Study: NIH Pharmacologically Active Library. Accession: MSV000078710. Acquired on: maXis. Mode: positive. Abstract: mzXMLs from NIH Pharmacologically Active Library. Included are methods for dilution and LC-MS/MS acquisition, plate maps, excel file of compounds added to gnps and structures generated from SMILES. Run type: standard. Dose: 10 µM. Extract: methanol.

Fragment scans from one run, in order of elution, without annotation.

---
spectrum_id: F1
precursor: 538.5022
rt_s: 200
mz: [197.9801,207.0059,220.1488,229.9204,240.9720,260.8972,267.1583,270.0255,274.8612,277.8224,285.8783,295.9638,308.8033,320.9699,321.9232,330.9846,338.8705,345.0241,377.4616,377.9064,378.3786,386.4752,395.4706,404.9428,411.1503,451.4909,453.9573,459.9203,481.2260,498.4890,498.9823,525.9460]
y: [51,49,75,52,80,48,82,49,52,34,63,38,48,62,58,54,60,78,100,65,22,91,74,51,29,80,63,42,20,48,57,40]

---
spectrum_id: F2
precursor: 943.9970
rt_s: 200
mz: [115.9863,116.0849,233.8119,241.0618,307.0258,329.2526,330.9667,357.1441,384.9812,386.9872,415.8534,455.8533,495.2416,508.5018,515.7806,557.9034,565.9381,591.9501,600.9327,601.7380,612.7881,633.7562,654.7103,681.7510,713.4318,714.1603,785.7938,791.6462,804.7197,886.7603,902.0756,904.9952,922.0071,923.0166,932.6561,943.9979]
y: [21,21,25,17,21,22,17,30,18,19,21,14,23,21,20,14,17,13,19,29,17,15,14,17,12,15,21,20,16,13,19,19,15,25,17,100]

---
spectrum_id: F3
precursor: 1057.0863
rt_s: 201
mz: [128.9778,136.0710,139.0096,202.0957,207.1005,226.9545,252.9032,349.3298,619.7400,704.1271,715.1926,753.7126,767.4791,769.6973,774.8522,799.9333,820.2244,830.6028,830.6429,845.6242,862.5856,867.1160,872.8985,878.0278,880.0106,915.4254,943.9922,944.4731,944.9792,945.9846,946.0274,946.4238,950.3481,952.6320,1000.0361,1039.9598]
y: [50,83,39,32,28,27,41,55,18,26,36,28,30,19,34,21,35,41,21,23,33,45,32,23,31,31,100,11,54,20,23,17,18,18,19,17]

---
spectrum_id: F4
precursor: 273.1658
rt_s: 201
mz: [84.8876,96.0810,102.0913,108.8854,130.0287,130.1241,140.0723,144.0425,145.0507,150.0868,157.0791,167.0818,168.0840,169.0919,171.1050,182.0988,183.0333,183.1085,184.1120,185.1191,186.1307,196.1000,198.1272,198.9364,210.0929,211.1311,212.1466,213.1417,216.9564,226.1623,227.1194,234.9484,237.1195,239.1774,259.1290,271.1804]
y: [8,13,14,14,12,14,16,27,15,13,12,17,17,15,16,23,12,14,21,100,16,17,46,11,10,12,12,11,10,15,17,13,10,15,16,23]

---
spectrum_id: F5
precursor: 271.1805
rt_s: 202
mz: [48.0208,73.0678,77.9654,99.0415,106.9336,112.1135,120.0619,122.0613,131.0178,141.0373,144.0396,145.0961,154.0603,156.0828,158.0984,168.0772,170.0222,170.0922,171.1070,173.0748,178.8433,182.0972,184.1112,185.0799,185.1138,186.1238,188.0664,196.1110,198.1241,212.1425,226.1567,227.1552,228.1191,243.1613,254.1452]
y: [19,20,32,19,22,33,25,29,24,28,25,23,36,18,22,30,29,32,25,24,25,29,25,20,75,24,38,84,100,67,75,24,17,20,27]

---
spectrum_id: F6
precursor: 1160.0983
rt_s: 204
mz: [181.0619,206.2560,239.0460,239.0883,239.1523,239.8300,240.0674,240.0933,240.9563,241.0640,241.0945,243.9158,366.1401,387.9464,469.1038,565.3076,617.6448,628.0610,669.5458,756.8237,757.5849,857.1564,899.1533,926.2590,944.9792,951.6048,979.9451,1019.9336]
y: [7,9,7,100,8,3,10,17,2,12,7,3,6,5,4,7,8,2,7,6,4,5,5,4,5,6,6,5]

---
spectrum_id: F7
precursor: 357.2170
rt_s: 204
mz: [46.0389,48.0028,50.0556,52.0307,99.0457,101.0281,102.0954,103.0951,112.9453,115.0382,123.1174,124.1214,126.0536,134.9608,135.0924,143.0928,144.0861,145.0480,156.0976,159.0655,170.0791,182.9980,184.1258,201.9059,202.1033,203.1154,204.0183,210.1041,215.0459,216.1169,217.1211,228.1239,250.1566,295.1935,355.1715,355.2428]
y: [26,22,26,17,22,19,18,17,28,33,19,21,16,26,16,100,24,26,37,77,16,17,22,23,28,20,15,21,18,67,19,31,17,24,16,16]

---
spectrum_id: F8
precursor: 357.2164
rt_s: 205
mz: [68.0676,88.8684,99.0432,101.0181,102.0920,107.0447,115.0365,121.0781,123.1176,124.1240,135.0911,140.9285,143.0950,144.0911,146.0668,159.0643,174.9229,191.1122,192.0792,201.9314,202.1079,202.1633,203.0558,203.1096,216.1219,217.1214,228.1206,242.1411,245.1436,246.9435,257.1875,260.8841,270.1396,284.1812,323.2200,329.2124]
y: [13,19,26,15,14,16,15,16,43,16,31,13,66,20,16,70,17,11,16,17,100,14,19,12,62,28,16,12,17,16,14,22,23,12,21,16]

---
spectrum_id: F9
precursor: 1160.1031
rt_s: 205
mz: [107.9672,140.8363,181.0378,190.9059,197.8736,200.8101,216.9297,234.9542,235.1342,238.8078,239.0881,240.0937,241.0714,241.1294,241.8872,243.0773,267.1613,323.2737,358.1335,421.0520,534.7919,580.2502,672.4641,704.9133,734.9996,744.8095,764.7731,765.6264,778.7786,789.3675,821.7458,848.7339,872.9443,894.3973,924.5699,929.0477]
y: [15,9,20,21,20,14,14,15,10,20,100,35,19,15,13,14,15,9,14,10,10,13,13,17,10,14,13,11,13,18,12,14,9,13,10,9]

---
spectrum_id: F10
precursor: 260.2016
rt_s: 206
mz: [54.9063,59.8981,59.9551,85.9876,91.0545,94.0645,102.1093,104.0411,105.0647,116.1041,117.0713,126.8437,138.1285,143.0083,143.0845,145.1081,161.1284,162.1298,169.0840,174.1276,179.9576,180.9709,185.1205,189.1719,198.9389,199.1215,226.9182,234.9543,242.0885,242.1929,243.1944,244.1616,258.1821,260.2046]
y: [40,35,51,31,50,36,12,46,29,40,39,44,45,42,35,46,43,100,36,80,37,46,50,29,43,45,49,33,47,64,24,39,38,81]

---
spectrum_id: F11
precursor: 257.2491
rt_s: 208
mz: [92.0753,98.9761,101.9464,103.0568,106.9788,115.9175,127.0096,143.0892,160.1118,162.1288,171.1005,174.1289,185.1150,194.9643,216.9210,230.0591,240.0151,242.1885,244.0061,253.1055]
y: [22,27,21,21,6,8,26,16,16,46,20,17,21,22,17,14,9,100,9,14]

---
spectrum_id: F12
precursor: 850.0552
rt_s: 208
mz: [81.9049,132.9866,145.0314,155.0005,226.0197,262.9586,328.9706,335.9455,340.1575,359.9438,365.1812,413.2715,425.3472,425.7906,471.9578,477.2477,496.1185,527.7868,535.9664,543.9443,563.9648,588.8011,652.7656,675.9517,675.9853,685.7473,687.5204,693.9964,703.1602,705.5108,789.9606,806.9675,807.9941,808.9897,809.5931,810.0009]
y: [15,24,21,21,24,23,21,14,13,20,18,17,20,21,13,23,16,20,15,16,27,21,16,22,23,24,15,20,23,18,15,25,100,14,15,18]

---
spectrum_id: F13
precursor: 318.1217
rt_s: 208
mz: [105.0505,109.0037,119.9049,123.1168,126.0067,134.8985,139.1127,154.0183,163.1152,166.0669,167.0775,168.9649,169.0943,171.0045,176.9108,180.0831,185.9663,198.0949,216.1215,218.0334,223.0968,228.1281,229.0067,232.0559,237.1284,239.0878,242.9223,245.1454,260.0638,261.0771,274.0222,275.0227,276.0166,280.1659,316.1138,318.1234]
y: [26,32,33,38,36,21,46,44,40,36,46,22,43,29,28,31,30,22,34,24,37,32,30,22,45,30,39,34,41,30,100,28,27,35,24,30]

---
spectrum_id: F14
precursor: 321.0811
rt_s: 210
mz: [91.0602,101.0201,107.1209,115.0577,117.0552,118.0672,125.0701,139.0564,149.8673,150.1037,152.0633,153.0910,166.0720,166.9967,167.0720,168.0761,169.0824,186.1455,194.0935,202.1125,216.1214,227.1101,232.7598,244.9794,245.9944,246.9844,247.9818,266.1116,274.0223,275.0240,275.7460,275.9807,276.0194,277.0124,278.0246,284.1980]
y: [8,7,6,6,8,8,11,7,7,8,7,9,8,9,60,11,8,9,13,7,9,11,8,14,17,14,12,8,100,24,7,8,100,12,10,9]

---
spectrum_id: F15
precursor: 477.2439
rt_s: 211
mz: [105.0749,116.1105,152.9531,157.1363,158.9303,186.1183,195.1171,200.1113,229.0368,256.1608,311.8359,333.9748,343.0230,357.1662,359.1890,375.1063,375.1841,377.2448,398.9610,458.3889,474.2089,475.3375,477.2387]
y: [47,35,36,9,29,28,39,46,30,18,19,26,47,16,23,25,100,11,23,24,22,29,31]

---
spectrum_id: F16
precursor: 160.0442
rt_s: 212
mz: [57.0476,113.9630,117.0561,118.0401,118.0658,119.0695,125.0056,139.0543,140.0533,143.0702,156.0778,157.9783]
y: [60,45,61,15,76,78,84,40,61,54,81,100]

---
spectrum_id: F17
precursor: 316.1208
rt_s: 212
mz: [77.9971,94.1321,105.1403,107.0551,120.0946,138.9368,139.9968,147.0856,154.0159,161.9531,167.0710,167.1202,168.9572,169.0814,170.0559,179.0963,185.1286,194.0967,195.1116,198.1061,208.9548,216.8478,234.9452,260.0603,262.0558,274.0244,274.0697,274.1554,292.8935]
y: [27,13,18,17,22,17,4,18,33,16,72,5,31,19,18,19,22,20,17,17,11,6,15,33,14,100,14,8,13]

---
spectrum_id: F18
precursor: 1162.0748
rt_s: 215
mz: [136.0684,159.0558,181.0476,186.0151,205.0858,238.1163,239.0835,239.1586,241.0699,243.0867,247.1250,286.0767,298.1693,318.9475,348.0175,473.0263,475.9571,478.2525,499.2798,521.2547,605.0080,616.2213,668.4393,698.7233,700.7766,783.4680,789.2111,837.6779,879.1063,910.3188,910.7993,925.6719,943.9675,953.7369,1070.4808,1091.5981]
y: [22,32,45,18,24,34,36,21,100,33,28,22,22,20,35,13,14,15,17,19,22,28,26,13,20,22,29,17,21,31,30,30,16,14,29,26]

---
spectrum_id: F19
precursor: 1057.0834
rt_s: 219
mz: [94.0472,133.9824,136.0707,138.0514,439.1180,501.7827,522.8923,529.8101,634.0666,661.7465,675.4202,732.9567,744.8754,762.0132,777.8520,779.6016,781.2474,781.9651,790.6493,793.9098,795.7054,797.6491,835.2206,838.9752,848.8623,872.0398,920.5809,931.2946,943.9976,944.1546,944.9977,945.0123,945.6903,950.2802,952.8405,998.9911]
y: [13,18,22,13,14,14,11,15,12,17,18,11,15,18,16,17,17,11,8,11,14,12,16,14,18,16,13,20,100,9,19,27,16,11,9,13]

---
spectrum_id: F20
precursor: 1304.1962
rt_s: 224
mz: [94.8925,133.9270,219.2076,221.1212,222.1465,242.0570,285.8781,300.3177,381.2953,382.0185,383.1830,383.8569,383.9193,384.1887,385.2393,386.2119,402.1756,513.5854,577.8316,667.6881,668.8098,750.8893,760.6835,797.9070,798.7956,830.6247,906.6713,918.6246,943.9887,944.0995,945.9772,973.5634,1004.9313,1038.3353,1080.7029,1174.5938]
y: [16,22,19,17,18,14,19,15,16,13,100,13,13,35,21,15,18,14,17,19,22,13,17,16,15,25,20,15,47,15,21,14,18,17,15,18]

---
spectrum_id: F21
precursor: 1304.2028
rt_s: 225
mz: [145.0409,145.1584,168.0193,188.1029,199.9001,231.9193,260.3057,278.8381,323.3058,331.8393,356.4104,383.1850,384.1862,385.1888,441.2679,471.1968,518.4001,638.7604,655.7128,675.0987,682.7740,698.2495,739.6959,778.9506,813.1189,883.5433,897.9541,943.9802,944.9822,945.0712,946.0098,988.9375,1043.0605,1067.0968,1105.6758,1226.7074]
y: [17,15,18,12,16,13,9,8,9,14,13,100,59,17,11,14,10,14,13,12,13,9,10,9,11,9,11,50,36,10,13,12,9,12,11,12]

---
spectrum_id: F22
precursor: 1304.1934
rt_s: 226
mz: [107.9627,135.0116,149.0836,162.0719,201.0216,208.0033,245.0517,265.9880,304.1201,322.8692,383.1781,383.2251,384.1852,384.2622,385.1906,391.1911,401.1910,402.2074,424.2228,685.8926,737.1483,749.7766,803.0308,819.9662,824.9207,837.1647,840.5427,860.1188,943.9950,944.4161,944.9720,944.9886,969.3443,974.9294,1229.0365,1230.0415]
y: [9,12,7,13,7,11,8,12,7,9,100,11,35,8,10,11,12,13,11,10,10,11,7,10,9,11,10,11,37,10,17,7,7,10,7,8]

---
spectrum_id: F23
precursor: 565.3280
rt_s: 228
mz: [136.1286,153.9514,171.0746,178.1199,179.1226,202.1038,205.1286,206.1359,209.1214,243.8038,262.9583,266.1502,285.0674,300.8972,302.9133,333.0803,363.0616,369.2427,371.7981,376.8502,383.1783,384.1802,425.2646,427.1382,481.3517,491.3858,545.9554]
y: [24,15,23,19,10,11,100,16,17,15,18,11,7,17,17,13,19,16,11,10,14,17,12,8,7,15,16]

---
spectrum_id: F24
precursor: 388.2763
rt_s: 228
mz: [84.1117,93.9602,106.0749,145.0470,149.0180,162.8914,176.1067,178.1212,179.0640,179.1253,190.1200,197.1154,199.0903,202.1038,205.1299,206.1355,207.9372,214.1274,219.0630,286.8549,288.0491,327.9927,330.2132,386.2662]
y: [11,17,15,14,15,4,13,33,12,9,6,8,12,12,100,14,4,11,13,17,16,9,9,8]

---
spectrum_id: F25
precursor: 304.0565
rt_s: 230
mz: [56.0553,90.0507,115.0520,116.0575,117.0690,117.0948,118.0777,118.1179,119.0868,121.0146,131.0018,133.0991,141.1389,154.0801,156.0977,172.0577,180.9870,183.0573,199.1299,216.9501,217.0002,217.9553,220.7752,224.0253,228.9797,229.1212,237.8830,244.9780,245.9757,255.1648,260.1646,302.2144]
y: [6,8,8,8,8,8,18,9,7,9,6,6,7,6,5,9,9,7,8,100,5,9,4,6,4,5,6,15,8,8,9,5]

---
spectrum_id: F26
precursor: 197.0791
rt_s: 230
mz: [89.8713,98.0082,99.8831,105.9459,116.9291,130.0695,138.9471,138.9625,139.8885,140.9640,155.0848,160.9743,174.9726,178.0589,181.0807,195.0894]
y: [38,44,18,45,54,41,51,100,32,32,42,40,30,53,33,52]

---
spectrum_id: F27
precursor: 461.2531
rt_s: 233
mz: [95.0846,147.1171,156.9394,176.0992,201.9061,223.0910,224.0940,235.0521,240.9258,275.9049,281.3000,286.7574,323.2203,324.1693,332.1698,341.1736,341.2305,342.1797,343.1118,343.1903,343.9640,359.1824,360.1861,361.1459,361.1799,362.1413,363.1419,372.1328,381.1441,383.1745,385.1842,417.1693,443.2232,445.1486,459.2207,461.2462]
y: [25,21,12,14,19,19,22,20,17,29,14,23,20,14,10,31,9,12,17,14,10,100,35,36,14,20,14,18,18,19,10,17,17,19,18,28]

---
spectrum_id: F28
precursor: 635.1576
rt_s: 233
mz: [165.1271,196.0972,196.1167,201.1037,210.9823,239.0449,243.1738,249.8265,252.0317,253.0326,254.0280,255.0092,268.0211,269.0485,270.0496,272.0406,272.3197,277.1063,294.1519,294.9512,306.0013,317.3893,329.0214,347.0336,349.0391,350.0424,350.9423,351.0396,353.0446,373.8664,383.1829,387.1516,477.8918,498.7823,503.0587,516.1828]
y: [12,15,16,17,15,12,16,14,51,15,29,12,13,14,27,14,12,16,19,11,21,14,14,23,100,27,17,31,16,17,13,17,11,14,11,13]

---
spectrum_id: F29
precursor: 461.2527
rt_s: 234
mz: [101.8681,119.0738,123.1191,128.0661,134.0722,145.0986,171.1087,174.1001,202.1012,218.9691,240.0861,243.0217,258.1526,298.6852,330.9592,341.1735,342.1711,344.1816,357.9529,359.1846,359.7212,360.0535,360.1844,361.1761,361.2025,372.3553,373.1546,375.2491,381.1440,381.8476,382.9997,404.0100,417.1570,424.2397,446.1568,461.2527]
y: [7,7,6,7,9,12,9,7,8,9,9,7,8,10,9,26,9,8,11,100,8,7,31,8,9,7,8,7,7,8,8,9,7,7,7,29]

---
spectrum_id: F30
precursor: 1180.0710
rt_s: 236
mz: [77.0193,255.0821,257.1237,259.0576,260.0634,260.1678,261.1414,279.7862,299.1806,322.1689,461.2399,480.3877,513.4457,595.8685,701.0453,710.1334,720.9785,781.1299,783.0280,789.2949,851.9843,854.1875,903.4739,904.7366,932.2599,943.9795,944.9919,945.0532,946.0140,973.2592,990.5034,996.2809,1005.0765,1010.7951,1020.2710,1086.7703]
y: [10,15,22,100,13,19,18,21,12,23,16,18,17,13,16,14,15,22,14,27,15,15,13,11,11,17,18,15,11,11,14,12,12,11,11,17]
